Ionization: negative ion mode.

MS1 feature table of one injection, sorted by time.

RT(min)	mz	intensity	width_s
18.13	260.862	8.1e0	5
18.14	263.868	6.3e1	12
18.14	262.856	5.7e1	6
18.14	515.673	1.7e1	5
18.14	759.557	1.2e1	5
18.14	533.697	1.2e1	5
18.15	173.872	5.7e1	14
18.15	435.702	9.1e0	8
18.16	352.852	2.8e1	8
18.16	138.902	1.3e1	6
18.16	570.712	3.7e1	4
18.17	576.679	1.8e1	5
18.17	673.625	1.1e1	5
18.17	693.604	1.0e1	7
18.18	207.834	1.2e1	5
18.19	336.857	1.5e1	4
18.19	132.869	1.2e1	3
18.19	117.938	1.0e1	6
18.20	129.880	1.0e1	6
18.21	492.741	1.3e1	4
18.21	115.920	7.1e0	9
18.22	307.853	3.9e1	9
18.22	105.936	1.0e1	11
18.22	566.646	9.1e0	3
18.23	525.713	1.6e1	3
18.23	560.672	1.4e1	5
18.23	415.751	1.1e1	5
18.24	642.648	1.3e1	4
18.25	152.897	3.1e1	11
18.25	100.952	1.2e1	10
18.26	453.782	2.9e1	5
18.26	716.642	1.3e1	5
18.26	132.865	8.9e0	4
18.26	404.731	7.9e0	3
18.27	137.011	4.1e1	5
18.27	134.867	1.4e1	7
18.27	533.714	9.1e0	7
18.29	219.865	1.4e1	3
18.29	180.901	1.4e1	5
18.30	420.789	1.3e1	4
18.30	130.883	9.1e0	6
18.30	138.905	7.1e0	5
18.32	162.896	1.9e1	3
18.32	570.690	1.3e1	4
18.34	152.898	2.7e1	11
18.34	218.865	2.1e1	5
18.35	307.858	3.5e1	6
18.35	145.929	1.6e1	9
18.37	180.903	1.2e1	5
18.37	117.936	1.0e1	7
18.38	183.014	1.7e1	6
18.38	469.776	1.4e1	6
18.39	570.711	1.5e1	5
18.42	297.826	1.0e1	6
18.43	217.863	3.7e1	7
18.43	136.909	1.2e1	11
18.44	190.927	3.6e1	13
18.44	103.923	1.1e1	8
18.44	186.877	9.1e0	4
18.45	206.973	1.1e1	4
18.45	162.985	9.1e0	7
18.46	525.724	7.4e0	4
18.49	334.786	1.8e1	4
18.49	116.926	1.3e1	14
18.51	134.866	1.1e1	9
18.51	134.987	7.5e0	8
18.52	160.895	8.1e0	3
18.52	156.895	8.1e0	4
18.54	218.868	2.2e1	4
18.54	453.794	1.1e1	4
18.56	162.890	1.2e1	6
18.57	190.880	8.1e0	6
18.58	218.864	1.8e1	5
18.58	105.935	9.1e0	4
18.58	206.977	8.0e0	4
18.60	134.985	8.1e0	3
18.60	116.929	1.1e1	3
18.67	190.928	2.9e1	5
18.67	156.895	1.1e1	14
18.68	152.900	1.4e1	4
18.69	307.850	1.9e1	5
18.70	118.993	8.1e0	5
18.70	134.870	1.2e1	6
18.71	217.856	1.6e1	4
18.71	533.720	9.1e0	5
18.72	183.011	1.6e1	3
18.73	263.869	1.7e1	7
18.74	159.891	1.1e1	3
18.76	173.864	1.8e1	5
18.76	162.978	8.9e0	4
18.77	162.889	1.2e1	5
18.81	190.926	2.1e1	10
18.81	117.931	7.9e0	4
18.82	160.890	9.1e0	8
18.83	162.892	8.1e0	4
18.86	174.872	9.0e0	4
18.87	164.890	1.0e1	5
18.87	132.869	9.1e0	5
18.89	152.893	1.8e1	5
18.93	146.940	2.3e1	9
18.93	160.895	1.1e1	5
18.93	134.988	8.1e0	11
18.96	173.874	2.2e1	5
18.96	162.980	1.7e1	5
18.96	103.920	1.6e1	11
18.97	145.934	1.1e1	6
18.98	134.868	7.5e0	7
19.00	137.008	5.3e1	83
19.00	162.894	1.6e1	6
19.04	218.871	1.2e1	4
19.05	145.929	1.0e1	3
19.07	262.849	1.5e1	4
19.09	173.870	1.9e1	8
19.09	116.929	1.8e1	7
19.09	183.018	1.4e1	7
19.09	103.916	1.1e1	3
19.14	174.871	8.1e0	6
19.14	164.896	7.3e0	5
19.16	173.873	2.2e1	6
19.16	160.887	9.1e0	3
19.17	218.865	1.6e1	4
19.18	162.979	9.1e0	7
19.20	152.896	1.2e1	6
19.23	174.876	1.0e1	4
19.24	183.014	1.7e1	6
19.27	173.871	1.8e1	7
19.31	134.987	1.1e1	11
19.32	101.937	7.1e0	3
19.33	162.886	1.2e1	3
19.33	152.899	8.3e0	5
19.34	183.018	2.0e1	6
19.38	146.937	1.5e1	5
19.42	118.996	7.3e0	4
19.44	164.896	8.1e0	2
